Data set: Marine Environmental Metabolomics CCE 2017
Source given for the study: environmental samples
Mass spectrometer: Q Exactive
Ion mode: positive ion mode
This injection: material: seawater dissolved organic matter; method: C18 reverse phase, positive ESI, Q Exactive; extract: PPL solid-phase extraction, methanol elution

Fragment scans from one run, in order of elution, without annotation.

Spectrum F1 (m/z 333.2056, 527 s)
```
81.0702(21)
95.0493(15)
95.0857(24)
107.0855(17)
109.1015(15)
119.0855(23)
121.1012(15)
145.1014(17)
147.1170(18)
149.0966(16)
157.1016(21)
159.1172(26)
171.1169(20)
213.1274(14)
227.1431(16)
273.1853(22)
287.1646(18)
287.2000(28)
297.1851(22)
315.1577(18)
315.1953(46)
333.2053(100)
```

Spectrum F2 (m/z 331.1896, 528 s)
```
81.0701(8)
93.0697(7)
95.0491(8)
105.0700(8)
107.0857(11)
119.0854(9)
133.1015(9)
145.1013(8)
147.1165(7)
149.0599(7)
151.0755(10)
159.1170(8)
171.1171(8)
183.1172(8)
225.1639(9)
229.1223(11)
267.1741(10)
271.1307(11)
285.1846(19)
295.1682(10)
313.1792(27)
331.1892(100)
```

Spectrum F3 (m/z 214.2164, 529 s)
```
79.0544(1)
81.0701(14)
83.0857(7)
84.0810(1)
85.0649(1)
95.0856(19)
97.1013(6)
109.1013(8)
111.1171(1)
123.1169(4)
137.1322(1)
184.2056(1)
196.2060(5)
197.1896(1)
214.2167(100)
```

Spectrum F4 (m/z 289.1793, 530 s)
```
90.9766(14)
95.0856(10)
107.0854(14)
119.0854(13)
133.1012(11)
135.0808(11)
145.1010(10)
151.0754(14)
157.1013(10)
159.1171(13)
173.0961(11)
173.1321(11)
185.1325(11)
187.1120(10)
229.1587(15)
231.1376(12)
243.1382(13)
243.1750(18)
247.1689(10)
271.1337(11)
271.1690(44)
289.1791(100)
```

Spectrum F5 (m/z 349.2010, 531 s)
```
107.0856(22)
173.0964(25)
183.1170(22)
193.0862(51)
197.1328(21)
203.1067(48)
211.1483(36)
219.1017(63)
221.1172(45)
229.1227(31)
247.0967(34)
257.1537(100)
261.1479(29)
265.1070(30)
269.1900(32)
275.1641(46)
276.1727(21)
285.1843(60)
303.1947(34)
313.1790(43)
331.1906(69)
349.2006(85)
```

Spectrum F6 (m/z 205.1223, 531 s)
```
79.0544(22)
85.0285(20)
93.0699(8)
99.0441(29)
105.0702(9)
107.0493(7)
107.0856(88)
111.0442(16)
117.0699(12)
121.0650(8)
121.1013(7)
131.0855(9)
135.0805(9)
135.1170(8)
145.1013(48)
149.0962(17)
159.1169(14)
163.0755(43)
163.1118(9)
177.1278(11)
187.1119(10)
205.1225(100)
```

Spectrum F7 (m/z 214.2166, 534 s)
```
79.9452(1)
81.0701(13)
83.0856(9)
95.0490(2)
95.0856(20)
97.1012(7)
109.1013(11)
123.1169(2)
141.0004(2)
149.9402(4)
150.0147(1)
180.0731(1)
196.2063(6)
214.2167(100)
```

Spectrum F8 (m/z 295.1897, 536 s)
```
79.0544(26)
81.0699(21)
91.0544(24)
93.0701(19)
101.0598(12)
105.0702(14)
107.0492(100)
119.0495(12)
119.0859(14)
131.0855(16)
133.1011(26)
135.0806(13)
147.0806(14)
147.1167(15)
157.1014(23)
159.0807(14)
161.0964(15)
175.1118(26)
185.0960(21)
203.1067(15)
221.1168(20)
245.1543(13)
```

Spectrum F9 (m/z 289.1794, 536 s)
```
90.9767(13)
95.0855(8)
107.0855(9)
109.0651(7)
121.1010(10)
145.1012(10)
147.1169(7)
149.0599(49)
149.0965(11)
151.0753(13)
171.1170(9)
173.0967(12)
177.0913(7)
187.1115(8)
189.1273(8)
191.1066(18)
213.1280(10)
229.1223(8)
229.1588(15)
243.1739(11)
271.1689(50)
289.1792(100)
```

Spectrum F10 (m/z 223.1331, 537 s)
```
79.0545(33)
81.0701(25)
83.0493(18)
85.0286(100)
93.0700(13)
99.0441(25)
101.0234(29)
105.0698(14)
107.0491(14)
107.0856(100)
109.0648(11)
111.0441(81)
117.0699(18)
121.0647(12)
139.0753(18)
145.1012(49)
149.0236(40)
149.0964(15)
163.0756(41)
163.1118(21)
205.1223(36)
223.1322(17)
```

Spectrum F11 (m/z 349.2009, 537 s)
```
91.0542(20)
93.0701(27)
95.0856(36)
105.0700(20)
107.0857(36)
109.1013(37)
119.0858(29)
121.1014(21)
131.0857(21)
133.1015(23)
135.0804(42)
147.0804(20)
177.0914(70)
179.1069(26)
203.0702(42)
221.0810(30)
271.1696(23)
285.1824(35)
311.1620(20)
313.1792(39)
331.1900(57)
349.1999(100)
```

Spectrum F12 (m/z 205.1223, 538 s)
```
79.0544(15)
85.0286(26)
93.0699(12)
95.0855(11)
99.0442(13)
105.0701(13)
107.0856(49)
111.0442(19)
117.0697(16)
121.0648(16)
121.1013(13)
122.0726(25)
131.0857(14)
135.1171(13)
143.0856(13)
145.1013(89)
159.1170(29)
163.0755(25)
163.1120(14)
177.1275(12)
187.1122(18)
205.1226(100)
```

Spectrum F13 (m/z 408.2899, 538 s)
```
79.0544(2)
84.0810(2)
91.0543(2)
93.0701(2)
105.0699(2)
107.0856(3)
117.0699(2)
119.0856(2)
131.0856(4)
134.0965(10)
136.1123(2)
143.0855(3)
145.1016(2)
157.1014(3)
174.1278(3)
176.1435(11)
186.1278(2)
202.1587(1)
240.1752(2)
306.2215(5)
348.2690(34)
408.2903(100)
```

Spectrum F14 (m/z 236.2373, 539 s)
```
79.0545(8)
81.0701(65)
83.0857(10)
91.0540(1)
93.0700(16)
95.0856(33)
97.1013(6)
98.0965(8)
100.1122(5)
107.0856(16)
109.1013(27)
112.1120(4)
121.1013(14)
123.1169(31)
135.1170(7)
137.1326(4)
140.1435(13)
149.1326(5)
163.1484(5)
177.1637(3)
219.2111(1)
236.2375(100)
```

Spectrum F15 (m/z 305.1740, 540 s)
```
81.0701(14)
93.0701(18)
95.0855(12)
107.0856(23)
109.0647(23)
119.0857(13)
135.0805(11)
145.1013(14)
151.0754(19)
157.1016(12)
159.1171(15)
171.1173(12)
185.1322(13)
187.1116(13)
199.1483(13)
205.1230(12)
241.1589(14)
245.1534(16)
259.1702(24)
269.1543(12)
287.1640(38)
305.1734(100)
```

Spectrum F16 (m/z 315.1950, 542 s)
```
105.0699(12)
107.0857(29)
119.0856(16)
121.1013(11)
133.1012(14)
135.0807(21)
145.1016(14)
157.1011(13)
159.1171(14)
161.0965(9)
171.1171(10)
173.1326(10)
183.1172(9)
195.1167(12)
209.1326(13)
213.1277(11)
251.1794(15)
269.1547(13)
269.1894(14)
297.1479(15)
297.1844(36)
315.1950(100)
```

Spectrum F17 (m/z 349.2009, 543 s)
```
79.0546(44)
81.0701(36)
93.0700(53)
95.0856(73)
105.0702(53)
107.0855(61)
109.1014(57)
119.0857(63)
121.1014(39)
131.0858(59)
133.1013(67)
135.0806(48)
143.0856(47)
149.0963(54)
151.0755(35)
157.1010(42)
159.1177(40)
165.0911(41)
285.1851(72)
313.1790(44)
331.1901(63)
349.2000(100)
```

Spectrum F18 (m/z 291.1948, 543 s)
```
95.0871(4)
107.0871(5)
119.0872(6)
133.1013(8)
149.0965(6)
161.1332(4)
171.1166(8)
173.1326(5)
175.1119(14)
189.1275(6)
203.1435(10)
211.1483(8)
213.1287(4)
213.1640(11)
215.1433(5)
227.1796(4)
229.1588(15)
231.1399(7)
231.1745(30)
255.1742(16)
273.1848(100)
291.1948(45)
```

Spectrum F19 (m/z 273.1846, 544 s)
```
95.0490(7)
95.0856(8)
107.0858(16)
119.0856(15)
121.1013(8)
133.1015(16)
143.0853(7)
145.1015(12)
157.1012(8)
159.1168(6)
171.1175(24)
173.1328(13)
175.1119(8)
185.1330(7)
215.1438(13)
227.1438(7)
227.1803(8)
231.1751(21)
255.1385(15)
255.1749(21)
255.2508(16)
273.1849(100)
```

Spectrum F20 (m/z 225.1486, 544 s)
```
81.0701(10)
83.0491(6)
85.0648(7)
95.0855(9)
99.0442(26)
99.0805(33)
107.0855(9)
109.1011(11)
119.0854(6)
121.1012(10)
123.0807(18)
123.1171(10)
125.0961(9)
126.1039(14)
127.1118(19)
140.1435(6)
141.0909(7)
147.1168(7)
154.1591(15)
165.1272(8)
207.1390(19)
225.1485(100)
```

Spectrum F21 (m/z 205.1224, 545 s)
```
79.0545(22)
85.0286(20)
91.0543(12)
93.0699(12)
99.0441(23)
105.0699(13)
107.0492(8)
107.0856(100)
111.0442(15)
117.0699(20)
121.0648(8)
131.0856(12)
135.0803(9)
143.0856(9)
145.1013(71)
149.0963(13)
159.1170(47)
163.0754(35)
163.1118(15)
177.1275(24)
187.1118(21)
205.1224(96)
```

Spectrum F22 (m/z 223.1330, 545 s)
```
79.0544(18)
81.0701(31)
85.0285(17)
91.0543(5)
93.0699(5)
99.0441(22)
101.0234(61)
105.0700(5)
107.0492(6)
107.0856(100)
111.0441(13)
117.0699(8)
123.1169(25)
145.1013(32)
149.0961(9)
159.1171(10)
163.0755(31)
163.1119(8)
177.1275(16)
187.1119(6)
205.1225(84)
223.1328(7)
```

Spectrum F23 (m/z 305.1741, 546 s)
```
79.0544(29)
93.0700(20)
99.0442(31)
105.0701(18)
107.0857(22)
109.0650(23)
119.0858(23)
145.1015(21)
147.0807(38)
163.1118(20)
165.0914(35)
171.1165(22)
205.1225(18)
219.1381(24)
241.1591(19)
245.1534(27)
247.1334(19)
259.1697(23)
269.1534(24)
287.1642(43)
287.2023(28)
305.1735(100)
```

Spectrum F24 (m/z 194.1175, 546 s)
```
107.0492(3)
107.0857(1)
134.0967(1)
135.0441(46)
135.0801(1)
149.0598(1)
161.0964(1)
162.0917(3)
170.9730(1)
176.1066(4)
177.1150(11)
194.1177(100)
```

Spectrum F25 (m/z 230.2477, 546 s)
```
83.0857(11)
97.1013(8)
111.1169(2)
212.2375(100)
230.2481(15)
```

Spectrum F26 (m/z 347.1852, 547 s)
```
107.0858(10)
109.1012(9)
135.0804(10)
157.1015(10)
159.1171(15)
171.1170(13)
183.1169(22)
185.0965(13)
187.1118(13)
199.1118(9)
213.1277(15)
231.1014(9)
237.1645(11)
239.1797(11)
255.1748(30)
257.1907(12)
283.1691(35)
287.1637(10)
301.1794(28)
311.1638(11)
329.1749(21)
347.1847(100)
```

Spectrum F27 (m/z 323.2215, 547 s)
```
79.0544(28)
81.0700(33)
91.0542(42)
93.0699(40)
95.0855(24)
105.0699(38)
107.0855(32)
119.0855(42)
121.1012(66)
131.0855(36)
133.1012(100)
135.1168(47)
145.1012(32)
147.1168(76)
157.1012(19)
171.1168(31)
189.1637(17)
203.1795(23)
213.1638(88)
231.1744(84)
249.1847(14)
323.2213(52)
```

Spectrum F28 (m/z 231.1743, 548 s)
```
79.0544(3)
81.0701(5)
91.0543(11)
95.0856(4)
105.0700(22)
117.0699(6)
119.0856(11)
121.1013(7)
131.0856(15)
133.1013(26)
135.1168(4)
143.0857(4)
145.1013(13)
147.1169(32)
149.0961(3)
157.1014(6)
171.1169(13)
185.1327(5)
187.1482(7)
213.1640(53)
213.2409(5)
231.1746(100)
```

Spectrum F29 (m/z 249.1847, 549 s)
```
79.0545(12)
81.0701(17)
91.0544(11)
93.0700(24)
95.0856(18)
105.0700(11)
107.0857(27)
119.0856(14)
121.1013(56)
133.1014(18)
135.1170(36)
147.1170(14)
149.0964(10)
149.1325(10)
157.1016(9)
175.1119(12)
189.1272(9)
189.1638(12)
213.1640(20)
217.1228(16)
231.1749(17)
249.1851(100)
```

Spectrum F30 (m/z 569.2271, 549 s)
```
98.9755(7)
116.9858(9)
131.0016(15)
134.9968(6)
149.0124(20)
158.9967(34)
173.0122(10)
177.0071(35)
191.0232(7)
199.0280(18)
203.0226(7)
215.0235(5)
217.0397(8)
219.0179(10)
237.0284(6)
275.0434(20)
287.1316(100)
293.0542(49)
305.1422(18)
311.0634(9)
347.1534(7)
523.2219(41)
```
